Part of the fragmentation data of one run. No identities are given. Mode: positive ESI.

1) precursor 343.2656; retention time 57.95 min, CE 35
high [50-100%]: m/z 325.212
low [0-10%]: m/z 301.778, 307.239

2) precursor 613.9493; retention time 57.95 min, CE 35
high [50-100%]: m/z 309.059, 394.732, 569.936, 572.847, 585.829, 591.440, 594.616, 595.598, 596.547, 597.317
mid [10-50%]: m/z 313.368, 321.306, 428.230, 477.276, 481.589, 525.387, 555.020, 579.576

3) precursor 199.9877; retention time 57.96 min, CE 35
high [50-100%]: m/z 158.882
low [0-10%]: m/z 182.015, 183.142

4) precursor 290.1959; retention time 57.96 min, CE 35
high [50-100%]: m/z 272.214, 273.041
mid [10-50%]: m/z 169.124, 226.842
low [0-10%]: m/z 107.912, 121.833, 123.099, 138.984, 151.147, 152.134, 175.134, 176.884, 203.030, 213.100, 231.121, 244.181, 245.154, 249.136

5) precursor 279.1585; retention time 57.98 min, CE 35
high [50-100%]: m/z 204.824
mid [10-50%]: m/z 148.956, 221.150, 261.210
low [0-10%]: m/z 95.092, 122.890, 163.116, 167.128, 177.178, 193.129, 201.080, 209.141, 219.234, 223.073, 233.014, 235.082, 237.036, 262.941

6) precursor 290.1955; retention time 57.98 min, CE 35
high [50-100%]: m/z 272.974
mid [10-50%]: m/z 226.855, 241.121, 272.278
low [0-10%]: m/z 169.000, 175.031, 176.076, 177.870, 201.246, 230.143, 244.156, 246.086, 248.754, 255.212, 259.233, 263.028, 268.834, 278.970

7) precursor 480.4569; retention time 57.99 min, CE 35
high [50-100%]: m/z 356.904, 434.089, 445.205, 462.477, 463.270
mid [10-50%]: m/z 169.158, 265.167, 294.260, 334.034, 334.978, 367.322, 379.411, 401.294, 416.862, 421.517, 422.385, 423.514, 470.530

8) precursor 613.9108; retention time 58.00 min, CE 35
high [50-100%]: m/z 356.850, 401.357, 533.137, 567.197, 568.324
mid [10-50%]: m/z 195.039, 224.224, 323.253, 355.888, 368.140, 381.185, 423.245, 455.177, 466.978, 527.447, 545.808, 578.147, 604.964

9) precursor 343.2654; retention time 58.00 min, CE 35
high [50-100%]: m/z 325.287
low [0-10%]: m/z 255.127, 307.301

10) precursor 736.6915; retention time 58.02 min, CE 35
high [50-100%]: m/z 717.886
mid [10-50%]: m/z 605.491, 648.235, 656.565, 662.194, 698.794, 723.778

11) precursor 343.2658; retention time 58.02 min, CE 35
high [50-100%]: m/z 325.194
low [0-10%]: m/z 302.025, 307.316

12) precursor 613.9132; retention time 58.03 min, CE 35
high [50-100%]: m/z 595.601
mid [10-50%]: m/z 268.172, 321.268, 337.302, 358.266, 381.342, 411.149, 417.957, 420.386, 423.269, 445.460, 514.306, 519.235, 525.566, 535.372, 553.457, 579.119, 585.244

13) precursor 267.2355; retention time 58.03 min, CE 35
high [50-100%]: m/z 209.100, 249.134
mid [10-50%]: m/z 123.011, 149.049, 169.020, 210.998, 231.283, 250.012, 251.031
low [0-10%]: m/z 109.042, 133.174, 193.119, 220.918, 225.911, 235.279, 239.133, 246.005, 252.137

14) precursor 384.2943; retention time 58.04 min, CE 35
high [50-100%]: m/z 366.256, 367.170
mid [10-50%]: m/z 338.141
low [0-10%]: m/z 178.984, 184.142, 187.864, 209.977, 234.912, 237.211, 252.055, 253.175, 264.204, 271.246, 279.161, 324.221, 340.272, 348.285, 368.900

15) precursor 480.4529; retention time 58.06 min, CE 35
high [50-100%]: m/z 462.137, 463.101
mid [10-50%]: m/z 167.191, 209.191, 241.959, 276.195, 279.249, 323.051, 327.826, 377.680, 386.796, 397.418, 420.101, 434.170, 437.810, 439.030, 445.386, 453.392

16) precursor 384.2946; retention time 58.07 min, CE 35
high [50-100%]: m/z 366.217, 367.195
mid [10-50%]: m/z 226.282, 327.289, 340.353, 348.419, 360.200
low [0-10%]: m/z 154.173, 291.731, 310.291, 321.232, 325.284, 338.204, 339.382, 343.053, 352.906, 354.292, 368.191

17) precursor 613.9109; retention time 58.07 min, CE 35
high [50-100%]: m/z 207.147, 264.264, 327.179, 435.368, 463.397, 484.895, 555.294, 559.441, 585.450, 593.337, 596.308
mid [10-50%]: m/z 307.335, 357.150, 368.371, 490.120, 525.759, 539.644, 595.624

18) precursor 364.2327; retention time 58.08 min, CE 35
high [50-100%]: m/z 123.098, 328.693, 346.409
mid [10-50%]: m/z 195.213, 220.186, 221.209, 243.188, 276.774, 295.236, 301.189, 306.202, 307.757, 318.053, 319.041, 319.771, 322.256, 323.945, 328.045

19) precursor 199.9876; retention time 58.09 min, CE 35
high [50-100%]: m/z 158.891
low [0-10%]: m/z 84.018, 108.040, 110.982, 112.026, 181.013, 182.107, 183.045

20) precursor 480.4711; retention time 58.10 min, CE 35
high [50-100%]: m/z 420.676, 462.310, 463.305
mid [10-50%]: m/z 238.185, 242.047, 274.878, 303.045, 312.246, 323.313, 348.265, 365.200, 393.351, 418.495, 431.174, 433.301, 434.175, 444.322, 471.830

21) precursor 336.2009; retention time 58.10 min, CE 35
high [50-100%]: m/z 318.127
mid [10-50%]: m/z 169.086, 290.134, 291.015, 294.814, 301.187, 319.064
low [0-10%]: m/z 107.033, 112.992, 122.880, 139.116, 152.079, 194.118, 200.956, 251.233, 258.941, 266.223, 272.968

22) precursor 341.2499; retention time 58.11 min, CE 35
high [50-100%]: m/z 323.211
low [0-10%]: m/z 121.048, 122.934, 209.018, 253.090, 280.985, 295.089, 299.736, 305.241, 313.293

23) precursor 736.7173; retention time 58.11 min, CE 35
high [50-100%]: m/z 460.246, 578.636, 690.838, 698.474, 699.997, 718.406, 727.374
mid [10-50%]: m/z 378.220, 593.599, 675.170, 701.415

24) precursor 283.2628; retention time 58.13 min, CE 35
high [50-100%]: m/z 247.256, 265.155
mid [10-50%]: m/z 134.938, 149.088, 177.208, 191.210, 241.186
low [0-10%]: m/z 96.938, 109.044, 121.141, 137.070, 139.004, 163.103, 165.025, 207.146, 225.070, 237.047, 267.161

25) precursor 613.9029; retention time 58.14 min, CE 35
high [50-100%]: m/z 439.470, 448.148, 507.230, 583.617, 595.418
mid [10-50%]: m/z 224.960, 257.117, 270.077, 309.386, 329.065, 369.352, 429.188, 435.148, 467.389, 512.847, 530.138, 555.477, 596.075

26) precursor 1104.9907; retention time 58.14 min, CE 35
high [50-100%]: m/z 935.164, 1028.339, 1068.663

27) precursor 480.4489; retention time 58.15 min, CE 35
high [50-100%]: m/z 421.145, 423.371, 444.876, 462.224, 463.155, 470.666
mid [10-50%]: m/z 211.217, 213.158, 263.142, 341.132, 384.061, 392.673, 427.136, 431.018, 435.376, 439.971, 449.908, 458.093

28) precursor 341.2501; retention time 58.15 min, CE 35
high [50-100%]: m/z 323.197
low [0-10%]: m/z 121.154, 123.059, 134.969, 149.115, 169.075, 183.170, 192.917, 209.066, 237.179, 247.283, 253.031, 257.223, 267.092, 283.136, 295.277, 305.372

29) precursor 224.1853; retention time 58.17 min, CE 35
high [50-100%]: m/z 182.932, 207.079
mid [10-50%]: m/z 208.102
low [0-10%]: m/z 178.163, 179.999, 200.985, 206.016, 209.985

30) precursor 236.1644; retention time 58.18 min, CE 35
high [50-100%]: m/z 166.102
low [0-10%]: m/z 151.003, 221.006

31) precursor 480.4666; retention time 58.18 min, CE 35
high [50-100%]: m/z 462.160
mid [10-50%]: m/z 151.116, 291.293, 347.335, 353.257, 366.095, 367.410, 393.216, 395.219, 405.813, 417.336, 421.279, 433.907, 435.142, 438.908, 444.945, 457.821, 463.242

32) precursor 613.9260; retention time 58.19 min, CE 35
high [50-100%]: m/z 323.330, 497.311, 596.254
mid [10-50%]: m/z 265.052, 267.158, 288.317, 335.088, 366.145, 482.359, 483.215, 525.807, 526.715, 535.619, 539.618, 573.013, 577.078, 595.325, 597.216

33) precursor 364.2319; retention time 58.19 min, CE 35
high [50-100%]: m/z 346.372
mid [10-50%]: m/z 182.838, 204.086, 204.884, 318.140, 323.174, 328.406, 336.142, 347.156
low [0-10%]: m/z 123.156, 141.160, 147.148, 149.025, 160.158, 208.081, 231.932, 265.197, 277.176

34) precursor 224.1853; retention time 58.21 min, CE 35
high [50-100%]: m/z 182.980, 207.144
mid [10-50%]: m/z 206.245, 208.056
low [0-10%]: m/z 178.029, 210.050

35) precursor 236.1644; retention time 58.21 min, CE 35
high [50-100%]: m/z 166.034
mid [10-50%]: m/z 150.973
low [0-10%]: m/z 221.184

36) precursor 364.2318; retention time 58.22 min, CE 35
high [50-100%]: m/z 346.290
mid [10-50%]: m/z 305.362, 329.109, 347.272
low [0-10%]: m/z 108.970, 156.844, 165.027, 265.131, 290.215, 306.022, 308.247, 310.239, 312.257, 317.888, 323.282, 336.941, 343.326, 348.740

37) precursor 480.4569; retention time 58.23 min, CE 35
high [50-100%]: m/z 462.272
mid [10-50%]: m/z 183.141, 256.737, 265.213, 307.207, 309.201, 312.299, 316.024, 360.871, 379.204, 393.389, 423.195, 437.448, 444.913, 456.785, 463.067, 465.180, 471.072

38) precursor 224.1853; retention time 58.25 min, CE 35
high [50-100%]: m/z 182.941, 207.169
mid [10-50%]: m/z 208.079
low [0-10%]: m/z 178.049, 200.864, 210.119

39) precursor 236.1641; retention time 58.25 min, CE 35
high [50-100%]: m/z 165.982
mid [10-50%]: m/z 151.056
low [0-10%]: m/z 221.230

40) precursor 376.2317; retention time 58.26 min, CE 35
high [50-100%]: m/z 358.414, 359.147
mid [10-50%]: m/z 123.094, 169.194, 178.985, 225.049, 230.934, 292.728, 309.199, 327.100, 329.997, 340.032, 341.084, 345.012, 357.695, 361.223
low [0-10%]: m/z 173.185, 199.820

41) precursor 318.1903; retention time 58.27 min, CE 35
high [50-100%]: m/z 300.273, 300.957
mid [10-50%]: m/z 96.972, 98.944, 109.023, 136.969, 156.838, 168.893, 183.067, 269.103, 282.777
low [0-10%]: m/z 95.108, 100.920, 115.081, 143.131, 254.976, 267.007, 287.151

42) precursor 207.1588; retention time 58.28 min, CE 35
high [50-100%]: m/z 150.983
mid [10-50%]: m/z 88.863, 133.039, 144.951
low [0-10%]: m/z 149.069, 161.147, 165.179, 165.971, 189.141, 190.969

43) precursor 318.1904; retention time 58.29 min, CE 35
high [50-100%]: m/z 282.954, 300.315, 301.188
mid [10-50%]: m/z 96.950, 99.002, 109.131, 122.881, 156.929, 164.923, 169.120, 240.953, 242.934, 254.973, 272.976, 286.968
low [0-10%]: m/z 114.972, 199.200, 203.064

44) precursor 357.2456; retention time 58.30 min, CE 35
high [50-100%]: m/z 339.251
low [0-10%]: m/z 261.170, 267.065, 269.167, 296.211, 315.933, 321.356, 337.219, 340.220

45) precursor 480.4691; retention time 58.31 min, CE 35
high [50-100%]: m/z 462.483
mid [10-50%]: m/z 188.849, 257.940, 281.181, 295.031, 360.093, 367.212, 406.387, 407.856, 413.361, 420.438, 421.223, 434.467, 444.288, 451.369, 463.396
low [0-10%]: m/z 274.917, 424.156

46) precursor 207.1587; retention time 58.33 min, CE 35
high [50-100%]: m/z 151.056
mid [10-50%]: m/z 88.896, 132.960, 145.045
low [0-10%]: m/z 118.934, 149.155, 179.075, 189.152, 190.945

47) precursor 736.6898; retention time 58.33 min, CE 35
high [50-100%]: m/z 240.086, 701.439, 715.094
mid [10-50%]: m/z 521.107, 620.708, 648.935, 677.572

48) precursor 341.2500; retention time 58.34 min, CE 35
high [50-100%]: m/z 323.218
low [0-10%]: m/z 109.118, 121.085, 122.926, 135.129, 149.085, 157.051, 183.117, 209.026, 225.005, 247.274, 251.134, 253.170, 267.091, 283.168, 295.237, 305.294, 324.383

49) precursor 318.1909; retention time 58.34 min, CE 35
high [50-100%]: m/z 300.962
mid [10-50%]: m/z 97.001, 156.848, 169.027, 242.753, 282.891, 300.289
low [0-10%]: m/z 98.867, 108.999, 114.943, 122.951, 124.909, 164.892, 182.949, 241.079, 255.035, 272.930, 276.765

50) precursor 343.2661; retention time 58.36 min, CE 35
high [50-100%]: m/z 325.286
low [0-10%]: m/z 307.275

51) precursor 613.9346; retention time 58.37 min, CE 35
high [50-100%]: m/z 355.383, 369.292, 383.201, 441.306, 469.150, 549.405, 551.237, 595.431, 596.476, 604.571
mid [10-50%]: m/z 276.987, 337.803, 407.271, 452.297, 499.380, 513.277, 554.938, 569.495

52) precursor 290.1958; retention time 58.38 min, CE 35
high [50-100%]: m/z 272.981
mid [10-50%]: m/z 226.975, 272.106
low [0-10%]: m/z 151.073, 177.046, 185.016, 216.094, 220.132, 230.866, 234.132, 244.090, 248.819, 255.167, 274.954

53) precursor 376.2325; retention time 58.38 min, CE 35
high [50-100%]: m/z 358.200
mid [10-50%]: m/z 112.883, 280.187, 327.202, 340.654, 341.293, 359.125
low [0-10%]: m/z 111.022, 140.845, 230.034, 239.042, 260.834, 273.297, 298.958, 316.258, 352.372, 353.150, 361.372

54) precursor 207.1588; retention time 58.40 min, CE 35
high [50-100%]: m/z 151.080
mid [10-50%]: m/z 88.964, 133.032, 144.961
low [0-10%]: m/z 165.097, 188.986, 190.997

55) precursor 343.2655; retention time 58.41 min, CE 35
high [50-100%]: m/z 325.304
low [0-10%]: m/z 255.113, 269.026, 307.270

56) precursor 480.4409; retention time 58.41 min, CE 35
high [50-100%]: m/z 421.682, 424.970, 434.249, 445.269, 462.147
mid [10-50%]: m/z 177.168, 288.280, 313.019, 327.397, 351.370, 366.203, 375.322, 408.185, 422.335, 427.005, 429.132, 453.299, 455.878

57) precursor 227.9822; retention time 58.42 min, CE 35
high [50-100%]: m/z 186.845
mid [10-50%]: m/z 193.160, 209.083, 210.134, 211.168
low [0-10%]: m/z 81.019, 121.145, 155.115, 168.157, 169.059, 170.210, 175.160, 181.087, 191.139, 192.208, 199.227, 207.209

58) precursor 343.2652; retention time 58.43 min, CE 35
high [50-100%]: m/z 325.264
low [0-10%]: m/z 307.274, 326.236

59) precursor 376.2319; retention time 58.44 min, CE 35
high [50-100%]: m/z 358.309, 359.122
mid [10-50%]: m/z 109.059, 123.136, 140.843, 169.059, 214.989, 227.202, 229.119, 312.880, 320.289, 323.155, 327.263, 341.096, 344.730, 352.808, 357.129
low [0-10%]: m/z 272.874

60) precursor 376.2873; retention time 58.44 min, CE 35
high [50-100%]: m/z 358.362
mid [10-50%]: m/z 327.006, 331.247, 334.857, 340.654, 341.329, 359.265
low [0-10%]: m/z 144.077, 155.182, 169.082, 209.948, 253.076, 312.205, 313.140, 317.277, 344.681, 357.146, 360.318

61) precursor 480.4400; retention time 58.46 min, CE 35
high [50-100%]: m/z 462.368, 463.255
mid [10-50%]: m/z 139.000, 184.940, 195.025, 335.023, 404.910, 407.419, 416.692, 418.363, 421.424, 422.245, 434.039, 444.950, 450.346, 457.057, 461.717, 471.409

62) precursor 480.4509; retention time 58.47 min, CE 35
high [50-100%]: m/z 421.502, 423.380, 462.310, 463.248
mid [10-50%]: m/z 198.203, 273.229, 279.109, 284.765, 308.169, 336.264, 345.239, 352.426, 369.290, 388.049, 420.686, 426.958, 435.385, 449.105

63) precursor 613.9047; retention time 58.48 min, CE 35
high [50-100%]: m/z 304.768, 427.252, 481.512, 525.150, 554.799, 559.111, 595.527, 596.596
mid [10-50%]: m/z 203.093, 269.138, 358.253, 358.989, 365.330, 569.144, 577.585, 578.880, 586.841, 611.662

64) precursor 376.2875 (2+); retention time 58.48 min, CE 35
high [50-100%]: m/z 358.065, 359.074
mid [10-50%]: m/z 170.937, 241.117, 251.081, 265.275, 281.008, 292.009, 300.927, 303.278, 313.384, 319.149, 327.282, 334.858, 340.565, 341.322, 345.364, 412.920

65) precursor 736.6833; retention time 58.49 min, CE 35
high [50-100%]: m/z 701.182, 718.340
mid [10-50%]: m/z 221.138, 405.297, 432.267, 455.247, 632.955, 634.666, 666.438, 675.034, 677.105, 690.488, 693.295, 719.154
low [0-10%]: m/z 524.308, 586.565, 619.401

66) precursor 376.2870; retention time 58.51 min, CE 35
high [50-100%]: m/z 341.248, 358.317, 359.223
mid [10-50%]: m/z 146.943, 165.009, 201.059, 232.892, 241.087, 260.996, 271.067, 314.040, 326.858, 329.935, 334.896, 337.674, 345.024, 348.038, 360.855

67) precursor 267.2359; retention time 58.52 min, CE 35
high [50-100%]: m/z 249.191
mid [10-50%]: m/z 94.885, 122.982, 168.965, 179.009, 205.219, 207.111, 209.073, 211.095, 221.144, 231.109, 235.056, 250.071, 250.908
low [0-10%]: m/z 139.010, 149.003, 151.083, 155.070

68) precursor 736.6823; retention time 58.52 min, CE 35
high [50-100%]: m/z 591.585, 676.984, 706.884, 718.307
mid [10-50%]: m/z 293.103, 355.322, 469.260, 576.122, 583.008, 595.804, 608.239, 638.648, 691.435, 700.491, 701.115, 716.561

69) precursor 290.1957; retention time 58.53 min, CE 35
high [50-100%]: m/z 272.247, 273.059
mid [10-50%]: m/z 169.021, 255.138
low [0-10%]: m/z 105.909, 120.142, 146.929, 164.943, 173.831, 177.790, 185.179, 193.184, 219.187, 227.285, 240.733, 248.940, 262.155, 278.154

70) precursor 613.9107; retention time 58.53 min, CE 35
high [50-100%]: m/z 355.143, 483.138, 553.578
mid [10-50%]: m/z 310.163, 323.108, 357.392, 369.150, 469.210, 483.895, 526.012, 539.730, 558.318, 578.273, 579.274, 581.083, 595.345, 596.808, 610.804

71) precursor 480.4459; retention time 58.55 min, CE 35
high [50-100%]: m/z 462.192, 463.197
mid [10-50%]: m/z 284.147, 294.065, 337.171, 345.275, 375.272, 412.407, 414.199, 416.687, 420.196, 421.024, 422.249, 424.361, 432.474, 434.209, 439.149, 444.765

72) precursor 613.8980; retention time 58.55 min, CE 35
high [50-100%]: m/z 595.516
mid [10-50%]: m/z 179.177, 191.998, 209.195, 281.117, 294.316, 295.292, 355.281, 383.906, 425.787, 532.433, 567.985, 570.996, 579.104, 586.577, 596.598, 604.114, 606.977

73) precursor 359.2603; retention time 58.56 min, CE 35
high [50-100%]: m/z 341.199
mid [10-50%]: m/z 313.162, 323.223, 342.004
low [0-10%]: m/z 121.043, 199.201, 221.151, 247.286, 255.045, 263.323, 265.169, 267.161, 275.842, 293.232, 297.250, 317.981, 331.238

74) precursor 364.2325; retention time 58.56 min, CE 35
high [50-100%]: m/z 346.254
mid [10-50%]: m/z 304.948, 347.380
low [0-10%]: m/z 108.946, 151.806, 157.054, 181.062, 194.080, 207.985, 214.917, 249.292, 260.313, 268.020, 292.145, 301.287, 306.275, 314.666, 322.243

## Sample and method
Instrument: LTQ-FT (Thermo Fisher Scientific)
This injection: a blank or control run
Dataset: LC-MS analysis of parsley
